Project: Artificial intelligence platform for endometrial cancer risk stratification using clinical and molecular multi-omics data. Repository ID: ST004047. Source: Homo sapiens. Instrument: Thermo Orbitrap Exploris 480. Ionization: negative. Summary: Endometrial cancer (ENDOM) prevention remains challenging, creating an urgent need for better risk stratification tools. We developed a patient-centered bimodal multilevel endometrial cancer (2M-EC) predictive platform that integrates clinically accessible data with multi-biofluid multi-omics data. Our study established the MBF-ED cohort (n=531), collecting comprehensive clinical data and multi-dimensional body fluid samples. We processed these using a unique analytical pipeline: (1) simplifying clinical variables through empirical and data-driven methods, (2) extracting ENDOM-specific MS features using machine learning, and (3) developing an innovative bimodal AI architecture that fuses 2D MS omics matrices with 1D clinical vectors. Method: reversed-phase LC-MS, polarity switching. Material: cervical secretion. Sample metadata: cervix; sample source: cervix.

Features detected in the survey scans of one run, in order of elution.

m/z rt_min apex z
357.214 4.36 5.1e5 -
146.025 4.36 4.3e5 -
499.762 4.37 1.0e6 2
603.774 4.37 1.0e6 2
342.239 4.37 5.4e5 -
743.405 4.37 3.4e5 -
117.929 4.38 8.0e5 -
799.431 4.38 6.1e5 1
505.230 4.38 4.2e5 1
404.146 4.38 4.1e5 -
670.812 4.38 4.0e5 2
302.115 4.38 3.9e5 -
948.401 4.38 3.5e5 2
277.156 4.39 1.7e6 1
728.394 4.39 4.7e5 -
100.934 4.40 2.9e6 -
321.095 4.40 8.3e5 1
231.081 4.40 6.1e5 -
197.093 4.40 3.8e5 -
729.294 4.41 5.8e5 2
610.800 4.41 5.0e5 -
374.211 4.41 4.6e5 -
480.189 4.41 4.0e5 -
391.136 4.41 3.4e5 -
85.066 4.42 1.9e6 -
202.108 4.42 1.4e6 1
243.085 4.42 1.4e6 -
667.823 4.42 1.1e6 2
468.676 4.42 8.1e5 2
189.030 4.42 6.8e5 -
338.172 4.42 6.8e5 -
443.251 4.42 6.2e5 -
245.012 4.42 5.3e5 -
595.270 4.42 5.2e5 -
570.325 4.42 4.4e5 -
601.776 4.42 3.3e5 2
952.398 4.42 3.2e5 -
213.074 4.43 3.2e6 1
192.066 4.43 3.1e6 1
285.132 4.43 2.6e6 1
275.104 4.43 2.2e6 1
1129.812 4.43 1.7e6 1
289.060 4.43 1.2e6 -
1130.479 4.43 9.0e5 -
746.373 4.43 8.3e5 1
626.281 4.43 7.9e5 2
1135.139 4.43 5.9e5 -
225.007 4.43 5.9e5 -
300.193 4.43 5.7e5 -
1134.474 4.43 5.6e5 -
1137.472 4.43 5.4e5 -
143.071 4.43 3.9e5 -
199.059 4.43 3.9e5 -
127.353 4.43 3.3e5 -
1121.816 4.44 3.5e6 3
371.230 4.44 1.7e6 1
599.807 4.44 1.7e6 2
1130.145 4.44 1.5e6 1
1152.823 4.44 1.3e6 3
562.251 4.44 1.1e6 2
1129.143 4.44 8.2e5 3
947.463 4.44 6.8e5 2
634.282 4.44 5.2e5 -
215.002 4.44 4.2e5 -
1165.480 4.44 3.6e5 3
283.082 4.44 3.3e5 -
311.140 4.45 1.4e6 -
1010.493 4.45 3.9e5 -
1136.469 4.45 3.6e5 3
1137.807 4.45 3.3e5 -
1134.807 4.47 6.3e5 -
179.035 4.47 6.3e5 -
172.098 4.47 6.1e5 -
766.834 4.47 3.7e5 2
139.040 4.47 3.5e5 -
1142.801 4.47 3.3e5 -
183.030 4.48 2.7e6 1
268.007 4.48 1.8e6 -
287.023 4.48 1.8e6 -
103.040 4.48 1.4e6 -
181.010 4.48 6.9e5 -
99.009 4.48 5.1e5 -
481.213 4.48 4.3e5 -
209.045 4.49 2.6e6 1
534.223 4.49 3.7e5 -
511.350 4.50 3.3e6 1
451.329 4.50 3.3e6 1
228.124 4.50 1.4e6 1
656.373 4.50 1.2e6 1
372.214 4.50 9.1e5 1
611.311 4.50 6.9e5 -
497.334 4.50 6.3e5 -
501.218 4.50 5.6e5 2
782.429 4.50 4.6e5 2
1009.991 4.50 3.2e5 -
316.166 4.51 8.7e5 -
415.220 4.51 3.8e5 -
433.158 4.51 3.8e5 -
833.868 4.52 8.3e5 2
345.155 4.53 5.4e5 -
100.934 4.54 2.9e6 -
1039.792 4.54 5.9e5 -
312.143 4.54 3.8e5 -
184.098 4.54 3.3e5 -
115.921 4.55 2.5e6 -
528.268 4.55 1.4e6 2
1175.144 4.55 3.5e5 -
731.316 4.57 1.7e6 2
273.034 4.57 1.7e6 1
1167.486 4.57 5.0e5 3
1175.481 4.57 3.7e5 -
742.307 4.57 3.6e5 -
1173.147 4.57 3.6e5 -
1160.159 4.58 1.8e6 3
583.309 4.58 6.6e5 1
697.328 4.58 5.5e5 2
572.786 4.58 5.3e5 -
790.353 4.58 3.7e5 2
119.050 4.59 3.7e6 1
224.129 4.59 1.0e6 -
302.161 4.59 6.3e5 -
977.433 4.59 5.9e5 -
287.143 4.59 4.8e5 -
291.085 4.59 3.3e5 -
278.116 4.59 3.3e5 -
223.014 4.60 1.3e6 -
233.043 4.60 9.3e5 -
208.061 4.60 7.9e5 -
72.993 4.60 6.7e5 -
201.113 4.60 5.7e5 -
405.048 4.60 5.2e5 -
976.429 4.60 5.1e5 3
329.062 4.60 5.0e5 -
225.011 4.60 3.8e5 -
243.135 4.60 3.5e5 -
247.978 4.60 3.4e5 -
411.065 4.60 3.3e5 -
323.045 4.61 1.9e6 -
277.069 4.61 1.7e6 1
774.415 4.61 9.9e5 -
278.996 4.61 7.8e5 -
206.082 4.61 5.5e5 -
136.017 4.61 4.2e5 -
889.454 4.61 3.6e5 -
378.203 4.61 3.5e5 -
151.040 4.62 1.5e6 -
314.115 4.62 5.3e5 -
1043.506 4.62 4.0e5 -
117.035 4.62 3.3e5 -
96.970 4.63 1.5e6 -
374.158 4.63 1.4e6 1
245.096 4.63 1.1e6 -
73.029 4.63 9.8e5 -
166.994 4.63 4.1e5 -
300.054 4.63 3.6e5 -
187.111 4.63 3.6e5 -
125.097 4.64 1.7e6 -
284.081 4.64 1.4e6 -
285.989 4.64 1.2e6 -
99.926 4.64 1.1e6 -
271.091 4.64 9.4e5 -
244.072 4.64 6.4e5 -
595.261 4.64 6.3e5 2
290.098 4.64 5.4e5 -
410.162 4.64 5.4e5 2
350.119 4.64 5.1e5 -
915.401 4.64 4.1e5 -
366.084 4.64 3.9e5 -
372.101 4.64 3.6e5 -
528.315 4.65 1.0e6 1
557.330 4.65 6.6e5 -
247.119 4.65 4.3e5 -
535.241 4.66 6.3e5 -
384.711 4.66 3.3e5 -
433.717 4.68 4.5e5 2
444.225 4.68 4.4e5 1
724.325 4.68 3.5e5 2
495.706 4.68 3.3e5 -
103.040 4.69 1.3e6 -
164.035 4.69 6.4e5 -
195.066 4.69 4.3e5 -
359.124 4.69 3.9e5 -
514.234 4.70 7.2e5 1
487.241 4.70 5.8e5 -
631.794 4.70 3.4e5 2
264.122 4.71 3.7e5 -
627.408 4.72 1.6e6 1
330.149 4.72 1.3e6 1
600.389 4.72 9.4e5 1
564.413 4.72 7.2e5 -
624.434 4.72 6.3e5 1
136.040 4.72 5.3e5 -
501.256 4.72 4.0e5 -
760.388 4.73 3.2e5 1
103.040 4.74 1.2e6 -
340.188 4.74 9.5e5 1
231.077 4.74 3.7e5 -
350.151 4.76 1.6e6 1
557.294 4.76 4.0e5 -
669.346 4.76 3.7e5 1
1087.584 4.76 3.5e5 2
236.093 4.77 3.7e6 1
83.025 4.77 9.4e5 -
246.113 4.77 3.5e5 -
546.297 4.79 9.4e5 2
399.189 4.79 4.5e5 -
269.150 4.79 3.8e5 -
318.096 4.79 3.4e5 -
697.287 4.80 4.8e5 1
604.804 4.80 3.2e5 2
274.112 4.81 1.9e6 1
117.929 4.81 1.0e6 -
196.134 4.81 9.9e5 -
296.094 4.81 6.5e5 -
768.374 4.81 5.6e5 2
468.246 4.81 3.4e5 -
358.198 4.82 5.1e5 -
199.097 4.82 4.4e5 -
240.124 4.82 4.0e5 -
531.231 4.83 1.3e6 2
204.923 4.83 8.3e5 -
684.357 4.83 5.0e5 1
206.920 4.83 4.4e5 -
438.681 4.85 3.7e5 2
518.759 4.85 3.7e5 2
270.117 4.85 3.4e5 -
613.320 4.86 1.2e6 1
843.370 4.86 7.6e5 2
137.024 4.89 1.9e6 1
226.048 4.89 9.4e5 -
289.044 4.89 8.9e5 -
749.383 4.89 6.5e5 1
158.061 4.89 5.6e5 -
186.056 4.89 5.5e5 -
777.378 4.89 4.8e5 2
93.035 4.89 3.5e5 -
286.069 4.90 1.8e6 1
103.040 4.90 1.3e6 -
213.964 4.90 8.6e5 -
111.081 4.90 3.7e5 -
195.064 4.91 1.1e6 -
78.959 4.92 9.1e5 -
399.188 4.92 6.3e5 2
132.923 4.92 5.8e5 -
257.151 4.92 5.4e5 -
799.384 4.92 4.2e5 1
275.104 4.93 5.5e5 -
658.357 4.93 4.2e5 -
374.172 4.93 3.5e5 -
115.921 4.94 3.2e6 -
73.029 4.95 7.8e5 -
391.209 4.95 7.7e5 1
83.025 4.96 1.1e6 -
392.183 4.96 4.3e5 1
457.267 4.96 4.1e5 -
759.368 4.96 3.8e5 1
689.807 4.97 8.4e5 2
198.113 4.99 2.2e6 1
103.040 4.99 1.2e6 -
558.765 4.99 6.1e5 2
622.813 4.99 5.8e5 2
217.039 4.99 4.0e5 -
542.283 5.00 1.1e6 1
159.103 5.00 1.0e6 -
225.008 5.00 9.9e5 -
620.825 5.00 3.8e5 2
172.098 5.01 6.8e5 -
157.087 5.01 6.1e5 -
201.113 5.01 4.5e5 -
203.002 5.02 9.2e5 -
301.122 5.02 8.8e5 1
343.224 5.02 3.3e5 -
301.159 5.03 1.3e6 1
425.193 5.05 6.6e5 1
217.108 5.05 6.1e5 -
563.786 5.06 1.1e6 2
567.314 5.06 5.9e5 1
186.114 5.06 5.8e5 -
175.097 5.07 8.5e5 -
279.081 5.07 3.5e5 -
383.704 5.07 3.2e5 2
335.110 5.08 1.5e6 1
171.066 5.08 1.0e6 -
291.135 5.08 7.2e5 -
449.204 5.08 4.6e5 1
593.228 5.08 4.3e5 -
211.097 5.10 1.9e6 1
563.217 5.10 1.6e6 1
543.166 5.10 1.5e6 1
277.069 5.10 1.1e6 -
334.155 5.10 9.3e5 1
570.185 5.10 8.3e5 1
507.189 5.10 8.0e5 1
549.201 5.10 7.9e5 1
183.103 5.10 6.1e5 -
359.072 5.10 4.9e5 -
525.177 5.10 4.2e5 -
663.178 5.10 3.7e5 1
151.007 5.10 3.7e5 -
155.071 5.11 3.6e5 -
101.061 5.12 9.9e5 -
361.150 5.12 4.2e5 -
225.113 5.12 3.8e5 -
850.378 5.12 3.3e5 2
485.166 5.12 3.3e5 -
96.970 5.13 1.3e6 -
305.223 5.13 1.2e6 1
241.073 5.14 1.6e6 1
261.134 5.14 9.4e5 -
197.082 5.14 4.1e5 -
673.342 5.14 3.9e5 2
613.393 5.14 3.7e5 -
305.151 5.15 4.5e5 -
236.971 5.15 4.5e5 -
627.336 5.15 3.9e5 1
121.029 5.16 1.9e6 -
471.225 5.16 1.1e6 1
103.040 5.17 1.6e6 1
538.239 5.17 4.0e5 2
238.072 5.17 3.9e5 -
255.117 5.18 8.7e5 1
222.111 5.18 6.2e5 -
357.155 5.18 4.6e5 -
282.132 5.18 4.3e5 -
207.051 5.18 3.7e5 -
225.062 5.19 1.7e6 -
372.213 5.19 7.5e5 -
943.996 5.19 4.2e5 2
1088.575 5.19 3.3e5 2
319.080 5.21 1.4e6 -
562.233 5.21 5.9e5 -
363.106 5.21 4.9e5 -
159.103 5.21 4.0e5 -
96.960 5.22 3.4e6 -
359.125 5.22 1.5e6 1
322.054 5.22 1.1e6 -
1161.160 5.22 6.3e5 -
173.082 5.22 5.3e5 -
371.219 5.22 4.0e5 -
526.361 5.22 3.7e5 -
144.045 5.23 1.8e6 1
252.012 5.23 1.0e6 -
107.050 5.23 8.7e5 -
271.985 5.23 6.9e5 -
167.035 5.23 4.6e5 -
234.976 5.24 1.0e6 -
117.929 5.24 9.8e5 -
116.025 5.24 5.1e5 -
219.977 5.24 3.2e5 -
692.304 5.25 4.7e5 -
112.052 5.25 3.9e5 -
199.018 5.26 5.2e5 -
146.966 5.27 3.3e6 -
101.061 5.27 2.1e6 -
165.041 5.28 2.4e6 -
149.009 5.28 4.6e5 -
297.134 5.29 1.8e6 -
482.262 5.29 7.4e5 1
504.283 5.29 6.4e5 1
344.163 5.29 4.4e5 -
227.038 5.29 4.0e5 -
354.203 5.30 4.6e5 -
451.256 5.32 6.0e5 -
202.987 5.32 5.3e5 -
716.852 5.32 4.1e5 2
227.092 5.32 4.0e5 -
357.239 5.33 8.7e5 -
517.230 5.33 5.0e5 1
743.409 5.33 3.3e5 -
186.113 5.34 1.7e6 -
552.282 5.34 3.5e5 -
174.056 5.35 7.1e5 -
696.771 5.35 3.8e5 2
134.047 5.36 9.3e5 -
285.035 5.36 6.4e5 -
449.042 5.36 5.2e5 -
96.960 5.37 3.2e6 -
279.018 5.37 2.7e6 1
231.124 5.37 9.5e5 -
233.043 5.37 7.1e5 -
367.038 5.37 6.3e5 -
734.877 5.37 4.9e5 -
255.114 5.37 4.6e5 -
341.034 5.37 4.6e5 -
77.040 5.37 3.8e5 -
429.054 5.37 3.5e5 -
178.988 5.38 1.1e6 -
189.017 5.38 9.2e5 -
361.022 5.38 6.1e5 1
1056.504 5.38 5.9e5 2
294.991 5.38 5.6e5 -
180.985 5.38 3.6e5 -
347.051 5.38 3.3e5 -
137.036 5.38 3.2e5 -
101.061 5.39 1.6e6 -
541.265 5.39 1.5e6 1
263.041 5.39 7.5e5 1
157.087 5.39 5.2e5 -
671.348 5.39 4.7e5 2
149.061 5.39 4.0e5 -
